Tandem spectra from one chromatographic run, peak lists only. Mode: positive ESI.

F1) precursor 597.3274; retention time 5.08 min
91.0548, 13.3
153.0927, 6.1
159.0114, 7.2
245.2002, 5.1
281.1572, 24.2
282.1601, 7.3
299.1672, 99.5
300.1698, 21.3
301.1665, 7.1
317.1783, 100.0
318.1790, 28.5
319.1776, 5.8
595.3611, 4.1

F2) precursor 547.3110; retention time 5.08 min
123.0804, 84.4
125.0991, 62.8
155.1099, 66.8
171.1021, 65.6
189.1163, 80.4
213.1113, 86.0
227.1292, 99.6
231.1205, 55.6
245.1389, 100.0
359.2064, 78.0
369.2216, 83.2
371.2358, 57.2
373.2199, 64.0
387.2072, 74.8
511.2934, 58.8
529.2949, 77.6
531.3259, 71.2
545.3174, 57.2

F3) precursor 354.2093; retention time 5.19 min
91.0536, 17.6
159.0132, 7.3
259.2153, 4.1
313.1827, 87.5
314.1869, 20.2
331.1935, 100.0
332.1967, 15.0
333.1908, 6.1

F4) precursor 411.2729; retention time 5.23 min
127.1125, 64.8
133.0983, 60.1
155.1058, 84.5
163.1110, 60.1
169.1177, 59.1
171.1018, 73.1
171.1364, 62.7
173.0969, 62.2
175.1125, 72.0
183.0980, 57.0
183.1394, 68.9
199.1497, 68.4
205.1195, 89.7
223.1314, 100.0
375.2522, 80.8
392.2523, 67.9
393.2622, 93.3
394.2654, 63.8

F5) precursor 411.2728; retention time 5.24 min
99.0437, 100.0
101.0586, 51.0
114.0903, 43.0
123.0808, 38.6
125.0980, 39.0
135.0800, 36.3
151.1121, 32.3
164.1579, 32.7
183.1396, 47.8
187.1607, 34.3
211.1077, 43.0
223.1330, 67.7
313.2759, 35.1
373.2338, 35.4
375.2506, 66.1
393.2624, 41.4
394.2635, 39.8
409.2511, 43.8

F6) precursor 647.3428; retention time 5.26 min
121.1039, 6.9
149.0944, 7.2
157.0885, 6.7
173.0907, 7.2
205.1210, 6.3
213.1072, 8.5
241.1163, 7.9
253.1411, 6.4
253.2143, 32.0
254.2185, 9.5
333.1741, 8.3
335.1654, 100.0
336.1682, 19.8
353.1739, 23.5
354.1773, 7.8
407.2152, 7.4
433.2225, 5.9
630.4086, 5.9

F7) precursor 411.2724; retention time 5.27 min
99.0432, 100.0
109.0636, 52.2
123.0808, 50.2
126.0970, 47.3
143.1078, 49.8
149.1338, 61.2
153.1247, 49.2
179.1060, 66.2
183.1377, 68.7
191.1457, 52.2
207.1364, 58.7
209.1625, 47.8
223.1319, 77.1
375.2515, 54.7
391.2499, 52.7
393.2586, 77.1
409.2579, 54.7
411.2738, 72.7

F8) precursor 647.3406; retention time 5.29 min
109.0612, 10.7
125.0923, 8.4
149.0962, 8.1
171.1040, 9.9
183.1026, 10.0
253.2166, 27.1
254.2190, 12.2
333.1713, 8.1
333.2253, 8.2
335.1649, 100.0
335.2275, 10.8
336.1685, 14.3
341.1942, 9.0
353.1721, 16.2
355.2235, 8.5
401.2155, 10.3
471.2487, 8.3
609.3241, 8.2

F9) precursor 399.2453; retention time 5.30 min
101.0960, 48.0
109.0993, 46.2
137.0936, 47.1
155.1073, 46.6
159.0781, 45.8
171.1275, 36.3
199.0717, 38.1
199.1550, 43.5
209.1107, 40.8
212.1662, 42.2
239.1271, 39.9
257.1740, 36.8
299.1590, 100.0
379.2440, 43.9
379.2834, 40.4
381.2272, 44.8
397.2556, 40.8
399.2491, 66.4

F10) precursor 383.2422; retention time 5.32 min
95.0852, 61.9
98.9863, 21.6
109.1010, 58.9
111.0808, 20.8
133.1048, 34.8
153.0902, 26.0
177.1254, 21.1
180.0655, 22.2
183.1841, 22.7
187.1133, 28.5
189.1268, 32.9
195.0999, 24.7
261.2227, 20.8
345.2454, 22.2
364.2538, 20.8
367.2817, 22.5
381.1917, 26.6
383.2414, 100.0

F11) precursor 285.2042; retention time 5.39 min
95.0817, 12.4
99.0829, 18.2
105.0722, 14.6
123.0831, 13.4
125.1294, 13.8
135.1209, 16.4
138.1378, 12.8
141.1227, 12.6
143.1333, 14.0
155.1056, 20.0
169.1197, 19.6
171.0941, 13.2
184.1379, 14.8
197.1859, 14.2
221.1880, 22.2
267.1941, 32.0
268.1961, 19.8
285.2025, 100.0

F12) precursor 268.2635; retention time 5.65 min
109.0989, 13.0
121.1017, 16.5
123.0748, 19.4
123.1184, 14.8
140.0817, 12.4
151.0800, 13.3
155.0704, 18.5
164.1503, 13.1
167.1105, 12.8
191.1032, 14.6
223.1345, 12.8
233.1891, 17.0
249.1431, 23.1
249.1877, 20.4
251.0895, 13.7
251.1636, 16.5
251.2007, 25.9
268.2642, 100.0

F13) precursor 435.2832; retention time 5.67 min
93.0725, 12.0
109.0661, 13.4
121.0400, 27.7
121.0990, 18.0
166.1099, 11.5
203.0693, 11.3
219.1318, 11.3
239.1202, 11.3
246.1526, 14.4
303.1967, 12.8
311.1616, 13.6
355.2766, 12.0
356.2942, 16.9
371.2037, 14.4
416.2917, 19.0
417.2710, 50.3
433.3345, 13.9
435.2834, 100.0

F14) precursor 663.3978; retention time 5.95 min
89.0581, 8.8
113.1326, 4.1
124.9916, 5.6
133.0860, 19.0
134.0893, 5.3
169.0195, 4.2
177.1131, 8.7
213.2178, 4.7
221.1379, 5.2
301.2764, 7.9
309.1960, 5.0
311.2542, 5.8
391.2107, 4.3
415.2511, 9.6
583.4413, 100.0
584.4457, 34.1
585.4473, 10.3

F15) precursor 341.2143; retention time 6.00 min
85.0994, 24.6
91.0548, 29.2
125.0993, 11.0
143.0834, 9.8
171.0108, 21.4
185.0279, 13.4
186.0257, 11.7
231.0733, 10.2
240.2360, 9.1
289.1464, 9.1
297.2444, 9.8
305.2475, 9.4
323.2215, 11.7
323.2582, 15.6
325.1710, 11.7
325.2263, 18.2
325.2736, 9.5
341.2125, 100.0

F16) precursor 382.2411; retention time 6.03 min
91.0543, 8.2
98.9853, 11.6
105.0703, 4.0
109.0669, 5.2
121.1006, 4.3
155.0453, 4.9
171.0112, 4.4
185.0262, 12.8
341.2149, 86.5
342.2177, 25.3
343.2099, 6.6
347.2575, 5.5
347.2895, 4.2
359.2254, 100.0
360.2276, 26.4
361.2251, 5.2

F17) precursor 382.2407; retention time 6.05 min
91.0548, 11.0
98.9859, 7.9
141.1638, 4.4
153.0013, 4.4
155.0480, 5.9
155.1032, 4.3
159.0105, 5.3
171.0111, 5.3
185.0247, 5.7
211.1055, 7.6
299.1662, 5.9
323.2068, 6.1
341.2155, 100.0
342.2191, 23.8
343.2127, 7.2
359.2252, 89.9
360.2288, 23.7
361.2241, 5.0

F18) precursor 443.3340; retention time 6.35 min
91.0526, 2.5
95.0843, 2.8
133.0903, 2.4
141.0883, 3.3
151.1494, 2.3
186.1235, 2.6
188.1550, 2.4
199.1058, 2.7
309.2697, 2.4
363.3239, 3.4
383.2803, 2.9
409.3468, 2.8
423.3164, 2.5
423.3265, 2.5
427.3228, 5.4
441.3470, 2.9
441.3647, 2.3
443.3339, 100.0

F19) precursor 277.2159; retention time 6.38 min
93.0725, 21.3
95.0850, 20.9
107.0829, 11.5
119.0866, 20.5
123.1153, 20.1
135.1145, 15.7
139.0788, 12.1
143.0883, 13.3
147.1160, 12.6
149.0223, 25.9
163.1467, 13.6
171.1142, 14.1
179.1441, 11.0
180.1100, 10.8
221.1238, 11.6
235.1649, 15.7
261.2206, 13.4
277.2163, 100.0

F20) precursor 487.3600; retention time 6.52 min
111.1157, 3.8
133.0844, 4.7
155.1073, 4.6
177.1140, 4.6
217.1454, 5.3
227.1364, 3.5
261.1653, 4.0
300.2857, 3.4
313.2470, 3.2
325.2712, 4.5
451.3463, 3.3
453.3617, 6.2
467.3377, 5.3
468.3664, 4.2
469.3481, 3.7
470.3191, 4.0
485.2910, 4.1
487.3594, 100.0

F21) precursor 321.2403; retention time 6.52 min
85.0999, 11.9
93.0726, 9.4
95.0857, 12.0
97.1013, 8.8
111.1184, 11.0
119.0802, 11.3
139.1516, 16.2
151.1119, 11.3
169.0902, 7.5
176.1525, 9.4
178.0866, 8.1
189.1681, 11.1
193.1604, 12.0
263.2378, 11.9
281.2477, 22.9
297.1111, 7.4
319.2063, 9.0
321.2405, 100.0

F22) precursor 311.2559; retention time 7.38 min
83.0836, 6.1
85.0650, 6.0
97.0979, 8.9
98.0649, 7.0
101.0602, 6.8
123.1207, 7.5
135.1173, 9.6
137.1375, 7.0
155.1760, 11.6
169.1936, 6.8
181.1639, 6.4
223.2208, 6.7
227.2019, 7.5
258.1828, 6.4
275.2756, 12.2
293.2893, 9.3
309.1766, 6.4
311.2561, 100.0

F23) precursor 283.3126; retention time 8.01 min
95.1023, 24.0
97.1167, 34.7
109.1187, 26.8
111.1003, 35.2
111.1364, 25.3
121.1229, 23.3
123.1366, 19.8
125.1177, 19.9
135.1394, 29.6
139.1368, 31.3
149.1563, 30.8
151.1746, 22.8
171.1654, 26.5
199.2006, 23.8
247.2852, 73.3
265.2972, 100.0
266.3038, 24.8
283.3132, 34.9

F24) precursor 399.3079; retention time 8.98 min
101.0562, 2.3
109.0994, 2.8
129.0493, 2.2
207.0378, 2.3
219.2056, 1.9
232.1143, 1.8
242.2076, 1.9
263.0933, 2.0
263.1901, 1.8
299.1625, 2.0
311.2951, 2.0
315.2607, 2.0
315.3136, 1.9
345.3532, 2.9
381.3243, 2.5
397.2869, 2.8
397.3694, 2.0
399.3076, 100.0

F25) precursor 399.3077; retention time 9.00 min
85.0999, 3.5
96.0906, 4.4
111.1133, 3.3
113.0982, 3.6
118.9826, 3.3
119.0542, 3.8
199.0783, 3.2
209.1284, 4.1
215.0956, 3.6
215.1801, 3.5
216.1991, 4.2
233.1605, 4.1
300.1655, 3.3
300.2619, 3.3
381.3368, 3.3
382.3794, 3.7
383.2507, 4.4
399.3083, 100.0

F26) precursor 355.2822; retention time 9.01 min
101.0642, 3.5
113.0961, 3.2
125.0852, 3.7
138.0891, 3.9
150.0703, 3.0
158.1521, 2.3
159.1186, 2.2
165.1353, 2.7
174.9962, 3.7
198.1394, 3.0
284.2918, 6.0
285.2961, 2.6
336.2854, 3.1
336.3212, 2.9
344.0763, 2.7
353.2204, 3.7
353.2595, 2.5
355.2818, 100.0

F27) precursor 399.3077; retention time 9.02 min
93.0688, 6.0
101.0942, 3.3
109.1025, 3.1
123.1142, 3.3
125.0963, 3.8
147.1125, 6.9
149.1330, 3.6
163.1435, 3.3
175.1514, 3.4
189.1667, 3.9
199.0717, 3.8
299.1638, 6.0
301.3032, 3.8
360.3232, 3.1
381.2878, 3.9
397.2984, 5.9
397.3844, 5.6
399.3077, 100.0

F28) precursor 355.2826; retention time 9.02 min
121.0998, 3.2
139.1517, 4.2
175.0883, 3.0
202.2036, 2.8
213.1611, 3.2
285.2943, 3.2
286.0083, 3.6
292.1940, 3.2
312.1482, 3.9
312.3239, 2.6
313.3330, 3.2
336.2787, 3.4
339.2442, 2.7
353.1843, 3.4
353.2177, 4.7
353.2711, 2.9
353.3496, 2.7
355.2823, 100.0

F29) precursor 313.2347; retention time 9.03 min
85.1036, 4.9
115.0772, 4.9
123.0458, 5.8
125.1319, 6.3
149.0977, 6.9
164.1022, 5.2
172.0945, 7.6
187.1013, 6.4
213.1437, 5.5
223.1734, 4.9
255.1605, 4.8
257.1969, 7.9
279.2374, 4.7
295.2331, 6.2
311.1410, 5.5
311.1860, 6.3
311.2153, 4.9
313.2345, 100.0

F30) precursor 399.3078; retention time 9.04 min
87.0457, 2.0
95.0856, 3.3
125.1015, 1.9
135.1172, 3.3
162.1065, 2.0
163.1459, 1.8
187.1066, 1.8
191.1418, 3.0
203.1770, 1.8
230.2280, 1.8
243.2175, 1.8
261.2660, 1.9
290.0567, 1.9
369.1422, 1.8
381.3190, 2.4
397.3111, 3.0
397.3832, 4.9
399.3076, 100.0

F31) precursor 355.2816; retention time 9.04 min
109.1002, 4.0
125.0717, 3.3
129.1147, 4.0
133.0844, 3.0
217.1089, 3.8
231.2880, 3.3
245.1182, 2.7
255.1062, 3.5
284.2905, 3.5
285.2874, 2.7
317.1801, 3.4
337.2658, 4.1
338.3400, 5.2
353.2200, 3.4
353.2552, 3.0
353.2884, 2.7
353.6743, 2.7
355.2813, 100.0

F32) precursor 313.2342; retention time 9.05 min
91.0591, 7.8
95.0856, 6.0
110.1054, 7.0
131.9219, 5.2
139.0765, 5.6
145.1287, 8.2
177.1592, 6.4
183.1305, 5.2
209.1110, 6.3
247.0955, 5.7
256.1042, 4.7
257.1839, 5.7
279.1473, 4.6
294.2020, 5.0
296.2173, 5.9
303.2072, 5.3
311.2178, 5.0
313.2346, 100.0

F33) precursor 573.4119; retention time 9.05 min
97.1046, 6.1
101.0282, 5.6
147.1113, 7.0
201.1503, 5.2
229.1705, 5.7
269.2435, 6.3
313.2376, 6.0
317.1718, 66.1
318.1757, 8.6
319.1898, 15.7
320.1990, 9.6
347.3731, 5.6
401.2543, 5.8
527.4606, 8.6
566.4011, 5.0
570.4459, 5.6
571.4539, 100.0
573.4135, 58.7

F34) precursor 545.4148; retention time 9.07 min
81.0701, 7.9
93.0783, 7.5
99.0834, 8.4
145.1024, 7.9
165.0943, 7.4
210.1530, 7.0
219.1143, 8.6
242.2224, 8.1
249.1202, 11.5
269.2473, 8.5
281.2546, 7.0
305.1559, 7.4
334.1734, 7.0
395.2481, 8.7
419.2675, 11.0
542.3251, 8.4
543.4239, 12.8
545.4149, 100.0

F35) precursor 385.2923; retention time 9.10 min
145.1002, 6.6
163.1436, 5.3
167.0620, 5.2
185.1297, 6.9
197.1193, 5.9
197.1863, 5.9
233.0574, 5.6
280.0851, 5.2
282.2753, 5.4
283.1176, 7.7
319.1450, 6.4
334.1410, 5.2
335.2466, 6.3
370.3163, 5.7
383.2100, 7.3
383.2376, 10.0
383.3281, 10.2
385.2929, 100.0

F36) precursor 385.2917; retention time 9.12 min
89.0623, 6.6
94.0727, 6.6
111.0798, 6.9
165.1327, 8.5
187.1503, 7.4
227.1289, 6.1
241.2557, 6.2
247.1427, 5.6
247.1927, 5.9
262.1495, 7.5
280.1051, 7.0
285.2423, 5.2
320.1330, 6.3
325.1752, 8.3
338.3531, 7.4
349.3401, 5.1
365.1924, 5.4
385.2935, 100.0

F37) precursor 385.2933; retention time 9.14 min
96.0887, 6.5
104.8850, 6.5
106.0753, 6.6
135.1173, 6.5
159.1186, 8.2
203.0583, 7.4
220.1221, 5.9
223.1230, 6.9
225.1081, 6.0
233.1545, 6.9
292.1906, 5.3
296.2075, 6.1
319.1557, 7.0
366.1010, 6.2
381.3694, 6.1
383.2837, 11.7
383.3171, 17.7
385.2938, 100.0

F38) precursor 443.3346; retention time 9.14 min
127.0742, 7.2
166.1306, 6.8
171.1335, 8.0
173.1001, 7.7
174.0980, 7.7
215.1062, 56.3
216.1106, 17.7
219.2116, 8.1
233.0817, 7.6
239.2313, 6.6
241.1940, 7.4
260.1866, 9.2
269.2592, 7.0
344.2334, 8.9
391.1527, 6.9
441.2988, 33.1
441.3664, 10.8
443.3336, 100.0

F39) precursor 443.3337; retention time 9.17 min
97.1008, 5.6
107.0839, 4.9
109.1003, 5.9
149.1341, 8.4
181.2015, 5.0
215.1058, 16.5
216.0267, 5.0
217.1941, 5.6
254.1010, 4.9
332.2974, 5.2
335.1424, 4.8
339.1124, 4.8
344.2289, 7.3
390.2134, 5.2
399.3519, 6.9
441.2953, 29.8
441.3530, 4.7
443.3334, 100.0

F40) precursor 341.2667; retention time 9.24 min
88.0763, 11.1
152.1131, 12.4
161.0907, 10.9
192.1134, 9.5
207.1065, 10.3
240.2431, 13.2
268.0957, 9.1
271.2133, 9.7
277.2212, 9.5
291.1991, 10.5
301.2203, 9.7
304.2989, 9.5
322.2314, 10.1
339.1499, 9.3
339.2112, 11.1
339.2954, 9.9
339.3383, 20.6
341.2682, 100.0

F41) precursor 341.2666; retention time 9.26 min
87.0458, 8.8
98.0729, 9.9
111.1155, 7.7
115.1178, 8.7
116.1032, 6.6
153.0981, 7.3
183.1012, 8.4
231.1071, 9.8
240.2287, 6.8
242.0099, 8.4
265.1841, 11.6
281.1510, 6.5
301.1369, 6.5
311.6779, 8.0
320.2043, 10.2
321.1976, 6.3
325.1969, 6.8
341.2664, 100.0

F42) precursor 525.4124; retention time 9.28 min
109.1003, 6.4
225.1082, 5.7
245.1498, 7.1
255.1289, 5.6
267.1660, 6.8
270.3115, 9.8
271.3314, 7.0
278.1158, 6.8
282.1352, 12.4
296.1665, 7.4
359.2185, 6.0
384.2440, 6.0
477.4820, 6.4
520.4174, 7.7
522.5951, 79.0
523.4304, 7.6
523.5995, 52.7
525.4114, 100.0

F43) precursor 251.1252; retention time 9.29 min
81.0666, 16.1
85.0633, 21.3
105.0704, 14.1
110.0889, 16.7
160.0831, 22.6
168.0760, 23.9
172.0946, 34.1
179.0644, 6.9
179.1017, 8.2
186.0451, 15.4
188.1471, 9.5
193.1372, 15.1
194.0971, 12.5
217.1239, 18.7
233.1060, 16.1
234.1239, 13.1
249.1627, 18.4
251.1274, 100.0

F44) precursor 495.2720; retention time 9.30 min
123.1201, 13.8
135.1220, 14.0
142.9383, 18.9
265.1377, 16.6
271.3178, 17.4
273.1804, 100.0
274.1818, 14.5
275.1837, 12.2
301.2157, 14.7
315.2238, 19.5
331.3379, 15.9
353.1378, 62.7
354.1385, 21.8
366.1771, 12.2
391.4004, 12.8
395.1762, 18.2
395.1979, 16.8
426.8131, 12.4

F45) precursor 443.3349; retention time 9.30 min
99.0439, 7.3
123.0789, 5.4
142.9957, 7.6
165.0944, 5.1
202.1076, 5.1
224.1159, 5.8
235.1714, 7.5
298.2811, 5.8
336.2047, 6.4
366.4016, 5.1
381.3229, 5.3
381.3694, 5.5
409.2629, 6.2
423.3170, 5.3
423.3660, 6.7
441.3168, 7.4
441.3521, 10.7
443.3340, 100.0

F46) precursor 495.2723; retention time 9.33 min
87.0421, 12.8
101.0663, 11.8
110.1035, 11.5
136.0920, 11.7
142.9407, 48.3
254.0958, 13.7
265.1383, 39.4
267.1582, 37.5
270.3154, 27.9
271.3189, 18.9
273.1795, 80.7
274.1822, 39.9
315.2271, 16.0
353.1383, 100.0
354.1400, 27.1
464.4231, 11.8
493.3910, 16.0
493.4211, 20.8

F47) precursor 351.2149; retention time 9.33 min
113.1363, 9.0
151.0989, 14.4
152.0985, 6.4
177.1171, 8.9
180.1034, 7.6
195.1177, 6.8
216.1525, 7.9
229.2194, 9.0
239.1545, 8.2
248.1345, 6.3
317.1523, 7.3
333.1967, 7.5
333.2993, 6.6
334.3093, 9.1
335.1812, 6.8
335.2754, 11.6
349.1990, 42.7
351.2144, 100.0

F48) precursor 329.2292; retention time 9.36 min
121.0627, 12.8
207.1239, 11.7
211.1603, 10.7
213.1641, 12.8
214.1114, 11.1
243.0812, 10.9
264.8896, 14.3
270.1538, 11.1
281.0544, 10.7
282.2855, 11.7
295.2001, 15.2
307.1425, 10.7
311.2184, 12.2
327.1788, 13.7
327.2251, 11.1
327.2544, 10.2
327.3730, 12.0
329.2307, 100.0

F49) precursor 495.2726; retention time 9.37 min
142.9378, 30.3
144.0842, 12.0
144.9398, 13.8
265.1371, 12.7
267.1533, 32.0
268.1142, 14.3
268.1674, 14.7
270.2425, 10.4
270.3128, 14.1
273.1812, 100.0
287.2151, 10.7
301.2115, 43.9
302.2141, 16.3
353.1391, 46.6
381.1697, 20.2
382.1678, 13.4
395.2050, 11.3
455.3307, 10.7

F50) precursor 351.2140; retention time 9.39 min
85.0688, 5.3
89.0578, 10.8
107.0687, 5.4
133.1052, 7.1
145.1026, 5.1
151.1006, 7.6
152.0985, 5.1
165.0613, 5.1
186.1292, 5.0
248.1470, 5.0
333.2061, 10.2
333.2977, 12.7
334.3016, 9.6
335.1922, 5.6
335.2816, 14.5
349.1989, 42.3
349.3588, 5.6
351.2146, 100.0

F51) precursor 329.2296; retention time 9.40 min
121.0955, 9.4
126.1012, 11.7
131.0741, 12.1
152.9997, 14.0
155.1069, 10.7
204.1192, 15.7
207.1181, 11.1
209.1199, 10.5
211.1285, 10.5
218.1563, 10.0
258.1768, 9.2
267.1105, 11.5
311.2043, 19.9
314.2065, 14.2
327.1980, 13.6
327.2499, 11.7
327.3766, 17.4
329.2298, 100.0

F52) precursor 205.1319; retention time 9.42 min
87.0458, 25.9
101.0783, 27.3
128.8328, 12.3
130.0856, 31.8
137.0795, 30.4
144.1010, 16.4
147.0971, 30.9
148.0777, 15.5
162.1068, 38.6
163.0929, 17.7
164.0311, 26.4
164.1329, 32.7
165.1178, 25.0
166.0999, 26.8
189.1165, 25.9
205.1307, 100.0

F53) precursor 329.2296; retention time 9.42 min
101.0583, 7.2
123.0790, 9.1
126.1013, 9.4
135.0782, 9.2
163.1081, 6.9
185.1271, 6.9
191.0625, 9.5
193.1649, 6.7
209.1172, 6.9
235.1716, 7.8
261.1561, 7.5
267.1594, 8.4
275.2061, 6.9
293.2180, 8.8
295.1889, 6.9
327.1321, 8.1
327.2503, 13.7
329.2294, 100.0

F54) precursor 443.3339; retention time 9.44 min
111.0902, 4.0
121.1008, 4.9
148.0775, 4.0
156.9917, 4.6
163.0978, 4.0
214.0560, 4.7
223.0131, 3.5
228.1126, 3.7
255.1669, 4.3
301.2134, 3.8
316.1227, 3.5
331.1786, 4.9
391.2509, 3.7
441.1870, 4.1
441.2675, 4.5
441.3150, 5.0
441.3591, 6.2
443.3329, 100.0

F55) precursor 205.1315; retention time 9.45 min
87.0439, 19.7
101.0628, 55.5
118.9740, 13.9
130.0834, 15.2
144.1033, 15.8
146.0860, 6.1
147.0897, 12.3
148.0947, 15.8
160.0830, 25.5
162.0408, 19.0
163.1004, 19.7
163.9673, 15.8
165.0995, 14.8
178.1177, 29.7
179.1681, 11.0
187.1476, 22.3
188.0904, 20.3
205.1303, 100.0

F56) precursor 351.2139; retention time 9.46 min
85.0981, 5.7
89.0580, 10.7
100.1191, 7.4
149.0564, 5.4
151.0933, 11.1
195.1259, 8.6
227.2337, 5.5
255.2112, 5.5
284.1722, 5.6
311.1514, 6.4
333.1713, 6.4
333.2948, 8.7
334.2976, 9.7
335.2827, 17.3
336.2813, 6.2
349.1539, 5.9
349.1982, 34.6
351.2126, 100.0

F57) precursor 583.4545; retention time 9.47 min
109.0961, 9.9
165.1275, 9.0
211.1688, 9.0
270.2124, 11.1
279.8156, 9.5
281.1807, 9.0
290.2296, 9.2
299.1777, 8.6
300.1068, 9.8
329.2097, 9.0
355.2458, 11.9
387.2188, 11.1
431.2353, 9.5
580.8664, 9.6
581.3917, 11.6
581.4506, 17.2
581.4641, 11.5
583.4541, 100.0

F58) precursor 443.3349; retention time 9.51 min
107.0809, 5.7
134.1070, 6.1
138.1054, 5.8
149.1293, 4.9
172.0997, 4.9
189.1217, 5.7
199.0330, 5.3
212.1000, 4.9
251.1308, 6.7
251.1623, 5.0
275.2057, 5.6
300.1585, 5.8
390.3744, 4.6
399.2422, 6.7
425.3305, 5.0
441.3012, 9.5
441.3618, 13.5
443.3336, 100.0

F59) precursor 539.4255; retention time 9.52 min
134.1070, 5.7
170.0378, 7.3
249.2284, 5.9
254.1484, 7.2
269.2819, 6.7
284.2861, 6.2
301.1996, 5.7
305.1491, 6.5
307.1450, 9.2
331.1496, 6.9
407.2262, 6.3
494.2245, 6.0
523.4418, 7.9
536.6090, 9.3
537.4413, 9.3
537.5794, 9.1
537.8682, 5.9
539.4296, 100.0

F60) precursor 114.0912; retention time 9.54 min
113.1023, 16.6
113.1954, 9.9
114.0917, 100.0
114.2278, 3.2
114.2703, 14.0
114.2894, 6.4
114.4765, 8.4

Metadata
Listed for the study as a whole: Homo sapiens, environmental samples
MS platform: maXis
Preparation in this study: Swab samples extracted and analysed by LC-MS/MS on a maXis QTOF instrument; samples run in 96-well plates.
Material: house wall surface
Title: Amazon skin and environmental samples
